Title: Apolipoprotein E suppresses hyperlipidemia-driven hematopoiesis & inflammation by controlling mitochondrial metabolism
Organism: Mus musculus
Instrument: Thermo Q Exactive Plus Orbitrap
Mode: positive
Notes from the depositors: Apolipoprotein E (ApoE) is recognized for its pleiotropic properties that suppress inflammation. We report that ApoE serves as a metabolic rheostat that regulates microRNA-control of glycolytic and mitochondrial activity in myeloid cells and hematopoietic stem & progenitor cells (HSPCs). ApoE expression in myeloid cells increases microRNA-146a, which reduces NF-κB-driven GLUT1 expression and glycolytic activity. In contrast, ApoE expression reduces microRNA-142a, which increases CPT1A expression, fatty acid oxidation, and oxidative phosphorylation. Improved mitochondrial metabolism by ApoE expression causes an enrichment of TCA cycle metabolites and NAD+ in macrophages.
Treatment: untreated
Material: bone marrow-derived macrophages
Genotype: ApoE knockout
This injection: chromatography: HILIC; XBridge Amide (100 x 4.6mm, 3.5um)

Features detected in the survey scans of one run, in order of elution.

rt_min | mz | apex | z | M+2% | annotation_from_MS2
11.24 | 64.0160 | 1.9e8 | - | - |
11.24 | 105.0423 | 9.4e7 | 1 | - |
11.33 | 187.0046 | 2.3e6 | - | - |
11.33 | 374.9624 | 1.4e6 | - | - |
11.33 | 104.9965 | 1.4e6 | - | - |
11.35 | 528.0029 | 2.3e6 | 1 | - |
11.35 | 292.9595 | 2.2e6 | - | - |
11.35 | 610.0048 | 1.6e6 | 1 | - |
11.35 | 692.0072 | 1.1e6 | 1 | - |
11.38 | 178.0086 | 1.6e7 | 1 | 1 |
11.38 | 281.9934 | 7.0e6 | 1 | - |
11.38 | 199.9905 | 6.9e6 | 1 | - |
11.38 | 363.9965 | 4.4e6 | 1 | - |
11.38 | 260.0118 | 4.3e6 | - | - |
11.38 | 445.9993 | 3.2e6 | 1 | - |
11.38 | 104.9887 | 1.1e6 | - | - |
11.41 | 134.0447 | 4.0e6 | 1 | - | C4H7NO4 [M+H]+
11.43 | 64.0159 | 6.8e7 | - | - |
11.43 | 90.0549 | 2.3e6 | - | - |
11.46 | 105.0422 | 3.9e7 | - | - |
11.46 | 83.0603 | 7.5e6 | - | - |
11.46 | 128.9534 | 3.0e6 | - | - |
11.46 | 332.0948 | 1.5e6 | 1 | - |
11.49 | 202.9692 | 5.2e6 | - | - |
11.49 | 310.1129 | 2.7e6 | 1 | - |
11.49 | 226.9877 | 2.1e6 | - | - |
11.49 | 81.0447 | 1.9e6 | - | - |
11.55 | 106.0456 | 1.6e6 | - | - |
11.57 | 118.0862 | 1.3e6 | - | - | C5H12NO2+
11.60 | 64.0160 | 4.1e7 | - | - |
11.60 | 90.0550 | 2.5e6 | 1 | - |
11.63 | 79.9897 | 2.4e6 | 1 | - |
11.66 | 128.9535 | 3.4e6 | - | - |
11.66 | 120.9662 | 3.3e6 | - | - |
11.66 | 81.0447 | 2.1e6 | - | - |
11.66 | 249.1081 | 1.3e6 | 1 | - |
11.69 | 64.0160 | 3.9e7 | - | - |
11.74 | 132.1019 | 3.4e6 | - | - |
11.77 | 64.0160 | 3.2e7 | - | - |
11.83 | 81.0448 | 2.1e6 | - | - |
11.86 | 157.1699 | 1.4e7 | 1 | - |
11.86 | 83.0604 | 8.2e6 | - | - |
11.88 | 309.1290 | 2.8e6 | 1 | 2 |
11.88 | 331.1109 | 1.2e6 | 1 | - |
12.05 | 64.0160 | 2.1e7 | - | - |
12.17 | 664.1154 | 3.2e6 | 1 | 5 |
12.20 | 123.0553 | 4.7e6 | 1 | - |
12.20 | 608.0884 | 1.1e6 | 1 | 5 |
12.31 | 104.9924 | 1.8e7 | - | - |
12.40 | 64.0160 | 1.3e7 | - | - |
12.46 | 156.0768 | 1.9e6 | - | - |
12.46 | 164.9205 | 1.6e6 | - | - |
12.49 | 615.1532 | 2.5e6 | 1 | 6 |
12.49 | 118.0863 | 1.4e6 | - | - | C5H12NO2+
12.52 | 183.9651 | 3.3e6 | 1 | 4 |
12.52 | 262.8879 | 1.3e6 | - | - |
12.55 | 132.1019 | 3.4e6 | - | - | C6H14NO2+
12.58 | 64.0160 | 6.8e6 | - | - |
12.58 | 142.9386 | 3.6e6 | - | - |
12.58 | 133.0278 | 2.3e6 | - | - |
12.58 | 137.9832 | 2.3e6 | - | - |
12.58 | 252.9771 | 2.2e6 | - | - |
12.58 | 257.9326 | 2.1e6 | - | - |
12.58 | 248.0217 | 1.4e6 | - | - |
12.60 | 158.9125 | 1.4e6 | - | - |
12.66 | 309.1291 | 8.9e6 | 1 | 2 |
12.66 | 353.9740 | 1.3e6 | - | - |
12.69 | 212.0430 | 5.8e7 | 1 | 1 | Phosphocreatine, C4H10N3O5P [M+H]+
12.69 | 234.0250 | 1.1e7 | 1 | 1 |
12.69 | 132.0768 | 9.8e6 | 1 | - |
12.69 | 147.0764 | 2.7e6 | 1 | - | C5H10N2O3 [M+H]+
12.69 | 122.0812 | 2.6e6 | - | - |
12.69 | 216.0144 | 2.6e6 | 1 | - |
12.69 | 423.0786 | 1.5e6 | 1 | - |
12.69 | 249.9990 | 1.5e6 | 1 | 8 |
12.69 | 170.0577 | 1.3e6 | - | - |
12.69 | 186.0581 | 1.0e6 | - | - |
12.72 | 156.0767 | 1.4e6 | - | - |
12.75 | 129.1022 | 1.8e6 | 1 | - |
12.75 | 157.1699 | 1.5e6 | 1 | - |
12.75 | 237.9963 | 1.3e6 | 1 | - |
12.80 | 64.0160 | 1.3e7 | - | - |
12.80 | 104.9924 | 9.0e6 | - | - |
12.80 | 186.9953 | 5.1e6 | 1 | 1 |
12.80 | 146.0188 | 3.4e6 | - | - |
12.83 | 156.0420 | 4.0e6 | 1 | 1 |
12.83 | 178.0240 | 1.1e6 | - | - |
12.83 | 202.9692 | 1.1e6 | - | - |
12.86 | 105.0423 | 9.2e6 | - | - |
12.86 | 114.0662 | 2.3e6 | 1 | - |
12.86 | 268.9984 | 1.3e6 | 1 | - |
12.98 | 105.0423 | 8.6e6 | - | - |
13.01 | 120.9663 | 1.7e6 | 1 | 7 |
13.04 | 164.0082 | 1.4e6 | - | - |
13.09 | 114.0662 | 1.9e6 | - | - |
13.12 | 64.0160 | 1.0e7 | - | - |
13.12 | 105.0424 | 7.9e6 | - | - |
13.15 | 83.0604 | 7.7e6 | - | - |
13.15 | 81.0448 | 2.0e6 | - | - |
13.18 | 142.0264 | 3.0e7 | 1 | 1 |
13.18 | 164.0082 | 5.4e6 | - | - |
13.18 | 185.9902 | 2.2e6 | - | - |
13.18 | 283.0454 | 1.9e6 | 1 | - |
13.18 | 205.0348 | 1.7e6 | 1 | - |
13.27 | 118.0863 | 1.4e6 | - | - | C5H12NO2+
13.30 | 64.0160 | 8.9e6 | - | - |
13.30 | 90.0550 | 2.0e6 | - | - |
13.44 | 203.1502 | 4.4e6 | 1 | - |
13.50 | 105.0423 | 6.8e6 | - | - |
13.53 | 64.0160 | 7.8e6 | - | - |
13.53 | 83.0604 | 7.1e6 | - | - |
13.56 | 81.0448 | 1.8e6 | - | - |
13.59 | 304.0790 | 1.7e6 | 1 | 2 |
13.61 | 276.1553 | 1.4e6 | 1 | - |
13.61 | 165.0509 | 1.1e6 | - | - |
13.73 | 118.0863 | 1.3e6 | - | - | C5H12NO2+
13.82 | 64.0160 | 7.3e6 | - | - |
13.88 | 64.0160 | 7.1e6 | - | - |
13.88 | 83.0604 | 6.6e6 | - | - |
13.88 | 206.0553 | 3.9e6 | 1 | 1 |
13.91 | 184.0733 | 1.8e7 | 1 | 1 | C5H15NO4P+
14.11 | 83.0604 | 6.4e6 | - | - |
14.26 | 427.0949 | 5.4e6 | 1 | 7 |
14.26 | 105.0423 | 4.9e6 | - | - |
14.26 | 181.0284 | 2.1e6 | - | - |
14.55 | 133.0972 | 1.4e6 | - | - |
14.61 | 118.0862 | 1.4e6 | - | - | C5H12NO2+
14.63 | 508.0027 | 2.9e6 | 1 | 4 |
14.63 | 79.9897 | 2.0e6 | - | - |
14.63 | 133.0971 | 1.8e6 | 1 | - |
14.63 | 246.1811 | 1.2e6 | 1 | - |
14.66 | 260.1969 | 1.0e7 | 1 | - |
14.66 | 83.0603 | 7.4e6 | - | - |
14.69 | 175.1189 | 8.7e7 | - | - | Arginine, C6H14N4O2 [M+H]+
14.72 | 81.0447 | 1.7e6 | - | - |
14.75 | 197.1008 | 2.7e6 | 1 | - |
14.75 | 176.1164 | 1.2e6 | - | - |
14.75 | 357.2492 | 1.0e6 | 1 | - |
14.78 | 104.9923 | 1.8e6 | - | - |
14.81 | 64.0160 | 6.4e6 | - | - |
14.81 | 105.0423 | 4.3e6 | - | - |
14.92 | 189.1596 | 9.2e6 | 1 | - |
14.92 | 176.1221 | 5.9e6 | 1 | - |
14.98 | 147.1127 | 6.6e7 | 1 | - |
14.98 | 130.0863 | 1.5e7 | 1 | - | C6H12NO2+
14.98 | 613.1578 | 9.4e6 | 1 | 9 |
14.98 | 129.1022 | 1.2e6 | 1 | - |
14.98 | 635.1402 | 9.7e5 | 1 | 11 |
15.06 | 161.1284 | 7.9e6 | 1 | 1 |
15.14 | 83.0604 | 6.8e6 | - | - |
15.14 | 64.0160 | 5.6e6 | - | - |
15.29 | 81.0448 | 1.5e6 | - | - |
15.43 | 309.1654 | 3.4e6 | 1 | 2 |
15.46 | 64.0160 | 5.0e6 | - | - |
15.46 | 90.0550 | 1.6e6 | - | - |
15.57 | 83.0604 | 6.0e6 | - | - |
15.69 | 83.0604 | 5.6e6 | - | - |
15.69 | 175.1440 | 1.2e6 | 1 | - |
15.83 | 83.0604 | 5.3e6 | - | - |
15.95 | 64.0160 | 3.5e6 | - | - |
16.24 | 83.0604 | 5.6e6 | - | - |
16.33 | 64.0160 | 3.2e6 | - | - |
16.51 | 64.0160 | 3.1e6 | - | - |
16.54 | 83.0604 | 5.6e6 | - | - |
16.54 | 105.0424 | 2.9e6 | - | - |
16.54 | 79.9897 | 1.6e6 | - | - |
16.54 | 90.0550 | 1.5e6 | - | - |
16.54 | 118.0863 | 1.2e6 | - | - | C5H12NO2+
16.78 | 83.0604 | 5.3e6 | - | - |
16.78 | 105.0424 | 2.8e6 | - | - |
16.78 | 79.9897 | 1.6e6 | - | - |
16.93 | 83.0604 | 5.4e6 | - | - |
17.25 | 83.0604 | 5.0e6 | - | - |
17.37 | 83.0604 | 4.9e6 | - | - |
17.70 | 122.0812 | 2.3e6 | - | - |
17.87 | 64.0160 | 2.6e6 | - | - |
17.87 | 90.0550 | 1.4e6 | - | - |
17.93 | 118.0863 | 1.1e6 | - | - | C5H12NO2+
17.96 | 79.9897 | 1.6e6 | - | - |
18.05 | 105.0424 | 2.6e6 | - | - |
18.08 | 64.0161 | 2.7e6 | - | - |
18.08 | 118.0863 | 1.1e6 | - | - | C5H12NO2+
18.17 | 118.0863 | 1.1e6 | - | - | C5H12NO2+
18.26 | 79.9897 | 1.9e6 | - | - |
18.34 | 81.0448 | 1.5e6 | - | - |
18.43 | 105.0424 | 2.8e6 | - | - |
18.58 | 118.0863 | 1.1e6 | - | - | C5H12NO2+
18.93 | 64.0160 | 2.9e6 | - | - |
18.93 | 79.9898 | 2.2e6 | - | - |
